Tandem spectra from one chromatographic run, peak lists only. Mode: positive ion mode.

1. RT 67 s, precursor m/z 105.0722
Peak: 49.9757, Intensity: 66; Peak: 50.9837, Intensity: 999; Peak: 51.9869, Intensity: 109; Peak: 64.9981, Intensity: 39; Peak: 73.9705, Intensity: 72;
Peak: 76.9938, Intensity: 340; Peak: 91.0057, Intensity: 35

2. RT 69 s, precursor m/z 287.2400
Peak: 55.0137, Intensity: 526; Peak: 71.0041, Intensity: 246; Peak: 79.0088, Intensity: 369; Peak: 81.0259, Intensity: 784; Peak: 91.0055, Intensity: 796;
Peak: 95.0380, Intensity: 314; Peak: 105.0212, Intensity: 999; Peak: 107.0347, Intensity: 254; Peak: 117.0211, Intensity: 267; Peak: 119.0339, Intensity: 559;
Peak: 128.0111, Intensity: 319; Peak: 145.0504, Intensity: 245; Peak: 159.0656, Intensity: 438; Peak: 204.0453, Intensity: 240

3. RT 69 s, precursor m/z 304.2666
Peak: 55.0125, Intensity: 394; Peak: 58.0220, Intensity: 260; Peak: 67.0132, Intensity: 484; Peak: 69.0253, Intensity: 409; Peak: 71.0054, Intensity: 560;
Peak: 79.0093, Intensity: 293; Peak: 81.0244, Intensity: 773; Peak: 91.0094, Intensity: 336; Peak: 93.0217, Intensity: 448; Peak: 105.0215, Intensity: 999;
Peak: 107.0353, Intensity: 393; Peak: 119.0346, Intensity: 632; Peak: 145.0484, Intensity: 610; Peak: 159.0648, Intensity: 379

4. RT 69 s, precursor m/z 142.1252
Peak: 55.0137, Intensity: 748; Peak: 56.0092, Intensity: 790; Peak: 57.0143, Intensity: 297; Peak: 58.0237, Intensity: 371; Peak: 66.9980, Intensity: 305;
Peak: 67.0107, Intensity: 477; Peak: 69.0125, Intensity: 288; Peak: 79.0077, Intensity: 433; Peak: 84.0349, Intensity: 390; Peak: 91.0065, Intensity: 547;
Peak: 103.0067, Intensity: 372; Peak: 115.0039, Intensity: 999; Peak: 127.0028, Intensity: 618; Peak: 128.0096, Intensity: 409

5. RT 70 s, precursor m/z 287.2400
Peak: 54.9786, Intensity: 233; Peak: 67.0126, Intensity: 267; Peak: 69.0292, Intensity: 398; Peak: 79.0107, Intensity: 571; Peak: 80.0132, Intensity: 262;
Peak: 81.0231, Intensity: 909; Peak: 91.0062, Intensity: 808; Peak: 93.0215, Intensity: 379; Peak: 105.0213, Intensity: 949; Peak: 119.0348, Intensity: 999;
Peak: 131.0325, Intensity: 440; Peak: 133.0451, Intensity: 250; Peak: 145.0483, Intensity: 466; Peak: 159.0613, Intensity: 383

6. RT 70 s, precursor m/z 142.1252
Peak: 55.0134, Intensity: 393; Peak: 56.0087, Intensity: 789; Peak: 64.9960, Intensity: 788; Peak: 66.9974, Intensity: 454; Peak: 70.0211, Intensity: 552;
Peak: 70.9677, Intensity: 164; Peak: 76.9937, Intensity: 690; Peak: 79.0090, Intensity: 270; Peak: 80.0045, Intensity: 223; Peak: 101.9988, Intensity: 240;
Peak: 105.0232, Intensity: 259; Peak: 112.9689, Intensity: 278; Peak: 115.0043, Intensity: 999; Peak: 128.0097, Intensity: 377

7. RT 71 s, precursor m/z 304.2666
Peak: 55.0158, Intensity: 589; Peak: 64.9947, Intensity: 535; Peak: 67.0114, Intensity: 326; Peak: 69.0278, Intensity: 401; Peak: 76.9940, Intensity: 448;
Peak: 81.0243, Intensity: 922; Peak: 92.0100, Intensity: 471; Peak: 93.0213, Intensity: 426; Peak: 95.0397, Intensity: 409; Peak: 105.0208, Intensity: 999;
Peak: 119.0331, Intensity: 459; Peak: 145.0482, Intensity: 362; Peak: 159.0633, Intensity: 703; Peak: 160.0662, Intensity: 385

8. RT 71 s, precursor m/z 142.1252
Peak: 55.0139, Intensity: 525; Peak: 56.0093, Intensity: 944; Peak: 57.0293, Intensity: 639; Peak: 62.9824, Intensity: 361; Peak: 64.9960, Intensity: 705;
Peak: 67.0121, Intensity: 452; Peak: 70.0247, Intensity: 537; Peak: 71.0059, Intensity: 431; Peak: 76.9959, Intensity: 375; Peak: 84.0349, Intensity: 365;
Peak: 88.9925, Intensity: 421; Peak: 91.0053, Intensity: 946; Peak: 115.0064, Intensity: 999; Peak: 129.0181, Intensity: 845

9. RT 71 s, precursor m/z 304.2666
Peak: 55.0148, Intensity: 751; Peak: 67.0103, Intensity: 999; Peak: 71.0071, Intensity: 500; Peak: 79.0099, Intensity: 594; Peak: 81.0257, Intensity: 903;
Peak: 91.0087, Intensity: 611; Peak: 93.0234, Intensity: 897; Peak: 95.0396, Intensity: 752; Peak: 105.0241, Intensity: 666; Peak: 107.0365, Intensity: 924;
Peak: 119.0369, Intensity: 959; Peak: 121.0533, Intensity: 496; Peak: 131.0325, Intensity: 582; Peak: 159.0623, Intensity: 751

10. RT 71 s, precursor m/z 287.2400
Peak: 53.9947, Intensity: 507; Peak: 55.0150, Intensity: 767; Peak: 57.0302, Intensity: 328; Peak: 68.9913, Intensity: 538; Peak: 69.0274, Intensity: 701;
Peak: 81.0259, Intensity: 999; Peak: 105.0211, Intensity: 715; Peak: 117.0193, Intensity: 571; Peak: 119.0347, Intensity: 954; Peak: 136.0033, Intensity: 345;
Peak: 159.0648, Intensity: 376; Peak: 170.0388, Intensity: 338; Peak: 189.0729, Intensity: 327; Peak: 244.0806, Intensity: 391

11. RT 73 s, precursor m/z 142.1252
Peak: 56.0095, Intensity: 151; Peak: 70.0204, Intensity: 517; Peak: 76.9926, Intensity: 288; Peak: 79.0100, Intensity: 316; Peak: 80.0037, Intensity: 183;
Peak: 82.0169, Intensity: 207; Peak: 84.0341, Intensity: 189; Peak: 91.0085, Intensity: 348; Peak: 93.0186, Intensity: 158; Peak: 103.0085, Intensity: 284;
Peak: 105.0203, Intensity: 271; Peak: 115.0042, Intensity: 959; Peak: 127.0037, Intensity: 533; Peak: 128.0081, Intensity: 999

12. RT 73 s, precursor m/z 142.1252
Peak: 50.9840, Intensity: 234; Peak: 53.0014, Intensity: 245; Peak: 55.0128, Intensity: 246; Peak: 56.0099, Intensity: 466; Peak: 70.0228, Intensity: 246;
Peak: 72.0357, Intensity: 225; Peak: 76.9943, Intensity: 743; Peak: 91.0077, Intensity: 294; Peak: 103.0098, Intensity: 281; Peak: 105.0266, Intensity: 180;
Peak: 115.0057, Intensity: 999; Peak: 117.0049, Intensity: 232; Peak: 127.0042, Intensity: 271; Peak: 128.0098, Intensity: 473

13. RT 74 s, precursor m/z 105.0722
Peak: 49.9781, Intensity: 161; Peak: 50.9843, Intensity: 999; Peak: 51.9926, Intensity: 42; Peak: 52.9989, Intensity: 105; Peak: 53.9994, Intensity: 47;
Peak: 57.0032, Intensity: 90; Peak: 60.9475, Intensity: 48; Peak: 64.9970, Intensity: 179; Peak: 73.9723, Intensity: 64; Peak: 76.9938, Intensity: 460;
Peak: 91.0091, Intensity: 66; Peak: 92.0079, Intensity: 37; Peak: 93.0083, Intensity: 48

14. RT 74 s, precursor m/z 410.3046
Peak: 71.0071, Intensity: 645; Peak: 95.0386, Intensity: 379; Peak: 105.0213, Intensity: 335; Peak: 109.0509, Intensity: 385; Peak: 119.0364, Intensity: 413;
Peak: 127.0615, Intensity: 457; Peak: 157.0520, Intensity: 454; Peak: 159.0637, Intensity: 633; Peak: 161.0790, Intensity: 657; Peak: 177.0728, Intensity: 863;
Peak: 199.0918, Intensity: 337; Peak: 213.1076, Intensity: 999; Peak: 229.1071, Intensity: 340; Peak: 267.1561, Intensity: 523

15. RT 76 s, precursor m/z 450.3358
Peak: 55.0154, Intensity: 203; Peak: 70.0212, Intensity: 509; Peak: 75.9953, Intensity: 999; Peak: 95.0387, Intensity: 217; Peak: 102.0085, Intensity: 564;
Peak: 107.0358, Intensity: 529; Peak: 115.0742, Intensity: 260; Peak: 119.0355, Intensity: 301; Peak: 125.0450, Intensity: 318; Peak: 147.0246, Intensity: 800;
Peak: 159.0641, Intensity: 311; Peak: 199.0915, Intensity: 228; Peak: 201.1099, Intensity: 270; Peak: 210.1332, Intensity: 304

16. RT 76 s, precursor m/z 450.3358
Peak: 70.0214, Intensity: 476; Peak: 71.0073, Intensity: 403; Peak: 75.9959, Intensity: 411; Peak: 102.0069, Intensity: 966; Peak: 107.0377, Intensity: 457;
Peak: 125.0439, Intensity: 401; Peak: 127.0616, Intensity: 416; Peak: 142.0690, Intensity: 999; Peak: 147.0238, Intensity: 439; Peak: 157.0476, Intensity: 416;
Peak: 159.0635, Intensity: 549; Peak: 209.0794, Intensity: 397; Peak: 211.0912, Intensity: 397; Peak: 213.1061, Intensity: 621

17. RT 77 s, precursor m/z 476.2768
Peak: 70.0229, Intensity: 102; Peak: 82.0191, Intensity: 89; Peak: 84.0354, Intensity: 214; Peak: 114.0469, Intensity: 159; Peak: 127.0609, Intensity: 132;
Peak: 129.0513, Intensity: 236; Peak: 146.0284, Intensity: 110; Peak: 159.0640, Intensity: 212; Peak: 201.1073, Intensity: 111; Peak: 215.1196, Intensity: 92;
Peak: 274.1126, Intensity: 93; Peak: 431.2027, Intensity: 999; Peak: 432.2021, Intensity: 366; Peak: 434.2397, Intensity: 89

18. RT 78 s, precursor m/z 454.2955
Peak: 71.0039, Intensity: 440; Peak: 125.0428, Intensity: 549; Peak: 131.0294, Intensity: 399; Peak: 159.0636, Intensity: 999; Peak: 175.0561, Intensity: 420;
Peak: 183.0619, Intensity: 430; Peak: 185.0758, Intensity: 427; Peak: 187.0942, Intensity: 453; Peak: 197.0756, Intensity: 811; Peak: 201.0729, Intensity: 372;
Peak: 211.0917, Intensity: 603; Peak: 215.0881, Intensity: 374; Peak: 265.1399, Intensity: 624; Peak: 283.1475, Intensity: 923

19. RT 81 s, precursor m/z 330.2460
Peak: 69.0265, Intensity: 633; Peak: 81.0235, Intensity: 379; Peak: 84.0353, Intensity: 331; Peak: 95.0376, Intensity: 360; Peak: 105.0204, Intensity: 755;
Peak: 119.0347, Intensity: 999; Peak: 131.0340, Intensity: 324; Peak: 142.0249, Intensity: 414; Peak: 145.0482, Intensity: 658; Peak: 157.0482, Intensity: 997;
Peak: 159.0653, Intensity: 657; Peak: 160.0658, Intensity: 392; Peak: 168.0392, Intensity: 356; Peak: 169.0467, Intensity: 518

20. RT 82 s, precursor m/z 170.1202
Peak: 55.0153, Intensity: 589; Peak: 57.0291, Intensity: 314; Peak: 58.0257, Intensity: 539; Peak: 64.9962, Intensity: 300; Peak: 76.9942, Intensity: 662;
Peak: 84.0354, Intensity: 863; Peak: 84.9636, Intensity: 318; Peak: 91.0083, Intensity: 604; Peak: 103.0060, Intensity: 348; Peak: 106.0227, Intensity: 333;
Peak: 115.0018, Intensity: 514; Peak: 141.0187, Intensity: 999; Peak: 142.0270, Intensity: 531; Peak: 153.0067, Intensity: 359

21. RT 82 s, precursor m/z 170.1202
Peak: 55.0152, Intensity: 999; Peak: 64.9961, Intensity: 270; Peak: 79.0093, Intensity: 597; Peak: 83.0021, Intensity: 253; Peak: 84.0378, Intensity: 291;
Peak: 98.0480, Intensity: 200; Peak: 115.0038, Intensity: 434; Peak: 127.0051, Intensity: 370; Peak: 128.0139, Intensity: 217; Peak: 129.0234, Intensity: 244;
Peak: 131.0399, Intensity: 212; Peak: 141.0162, Intensity: 510; Peak: 143.0316, Intensity: 479; Peak: 155.0299, Intensity: 239

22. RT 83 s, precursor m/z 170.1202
Peak: 55.0130, Intensity: 999; Peak: 56.0068, Intensity: 765; Peak: 66.9962, Intensity: 350; Peak: 68.0070, Intensity: 329; Peak: 71.0052, Intensity: 321;
Peak: 79.0085, Intensity: 854; Peak: 84.0344, Intensity: 663; Peak: 88.9898, Intensity: 395; Peak: 91.0083, Intensity: 698; Peak: 94.0157, Intensity: 428;
Peak: 115.0041, Intensity: 780; Peak: 128.0081, Intensity: 641; Peak: 129.0198, Intensity: 666; Peak: 141.0146, Intensity: 877

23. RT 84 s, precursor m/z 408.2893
Peak: 69.0263, Intensity: 285; Peak: 71.0059, Intensity: 741; Peak: 84.0351, Intensity: 337; Peak: 93.0253, Intensity: 295; Peak: 119.0353, Intensity: 265;
Peak: 131.0319, Intensity: 361; Peak: 157.0465, Intensity: 243; Peak: 159.0623, Intensity: 586; Peak: 197.0776, Intensity: 242; Peak: 199.0935, Intensity: 999;
Peak: 213.1113, Intensity: 677; Peak: 217.1033, Intensity: 270; Peak: 285.1714, Intensity: 295; Peak: 347.2152, Intensity: 352

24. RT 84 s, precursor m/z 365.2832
Peak: 81.0261, Intensity: 471; Peak: 95.0364, Intensity: 432; Peak: 105.0202, Intensity: 790; Peak: 107.0377, Intensity: 526; Peak: 119.0326, Intensity: 960;
Peak: 131.0339, Intensity: 566; Peak: 133.0500, Intensity: 909; Peak: 157.0468, Intensity: 999; Peak: 171.0621, Intensity: 542; Peak: 175.0932, Intensity: 503;
Peak: 177.0755, Intensity: 488; Peak: 199.0932, Intensity: 906; Peak: 213.1076, Intensity: 539; Peak: 214.1128, Intensity: 499

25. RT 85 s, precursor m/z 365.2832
Peak: 71.0059, Intensity: 436; Peak: 97.0142, Intensity: 422; Peak: 109.0534, Intensity: 470; Peak: 131.0313, Intensity: 480; Peak: 133.0488, Intensity: 662;
Peak: 143.0313, Intensity: 421; Peak: 145.0480, Intensity: 359; Peak: 157.0457, Intensity: 380; Peak: 159.0625, Intensity: 842; Peak: 171.0612, Intensity: 408;
Peak: 185.0772, Intensity: 713; Peak: 199.0928, Intensity: 999; Peak: 201.1078, Intensity: 353; Peak: 213.1106, Intensity: 572

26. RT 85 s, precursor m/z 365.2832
Peak: 55.0133, Intensity: 585; Peak: 71.0057, Intensity: 450; Peak: 85.0200, Intensity: 601; Peak: 93.0225, Intensity: 579; Peak: 105.0212, Intensity: 937;
Peak: 109.0518, Intensity: 999; Peak: 119.0327, Intensity: 431; Peak: 131.0347, Intensity: 486; Peak: 147.0638, Intensity: 561; Peak: 157.0453, Intensity: 431;
Peak: 159.0630, Intensity: 837; Peak: 185.0764, Intensity: 554; Peak: 199.0953, Intensity: 820; Peak: 213.1064, Intensity: 733

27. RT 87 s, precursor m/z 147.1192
Peak: 50.9829, Intensity: 608; Peak: 52.9989, Intensity: 141; Peak: 55.0131, Intensity: 363; Peak: 64.9958, Intensity: 428; Peak: 76.9933, Intensity: 999;
Peak: 78.0010, Intensity: 225; Peak: 79.0089, Intensity: 635; Peak: 91.0064, Intensity: 673; Peak: 103.0052, Intensity: 349; Peak: 105.0225, Intensity: 325;
Peak: 115.0048, Intensity: 190; Peak: 117.0194, Intensity: 456; Peak: 131.0189, Intensity: 127; Peak: 133.0118, Intensity: 126

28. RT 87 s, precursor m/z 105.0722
Peak: 49.9760, Intensity: 75; Peak: 50.9839, Intensity: 999; Peak: 52.9998, Intensity: 37; Peak: 55.0177, Intensity: 30; Peak: 64.9964, Intensity: 137;
Peak: 74.9795, Intensity: 36; Peak: 76.9938, Intensity: 262; Peak: 91.0059, Intensity: 109

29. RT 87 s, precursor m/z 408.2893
Peak: 69.0254, Intensity: 246; Peak: 71.0048, Intensity: 341; Peak: 105.0242, Intensity: 329; Peak: 109.0502, Intensity: 287; Peak: 131.0343, Intensity: 392;
Peak: 145.0457, Intensity: 284; Peak: 157.0459, Intensity: 775; Peak: 159.0642, Intensity: 332; Peak: 197.0770, Intensity: 259; Peak: 199.0942, Intensity: 999;
Peak: 201.1062, Intensity: 338; Peak: 211.0925, Intensity: 255; Peak: 213.1078, Intensity: 371; Peak: 302.1954, Intensity: 295

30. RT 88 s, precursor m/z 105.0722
Peak: 49.9754, Intensity: 150; Peak: 50.9828, Intensity: 999; Peak: 52.9990, Intensity: 94; Peak: 62.9812, Intensity: 99; Peak: 64.9961, Intensity: 164;
Peak: 76.9941, Intensity: 229; Peak: 91.0047, Intensity: 42; Peak: 92.0135, Intensity: 36

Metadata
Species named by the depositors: Marine sponges, algae and tunicates
Study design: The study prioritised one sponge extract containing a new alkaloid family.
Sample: material: marine sponge n-BuOH extract; extract: n-BuOH partition of EtOH extract; method: UPLC-QTOF MS/MS, Agilent 6545
Data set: Marine Specimens Lab
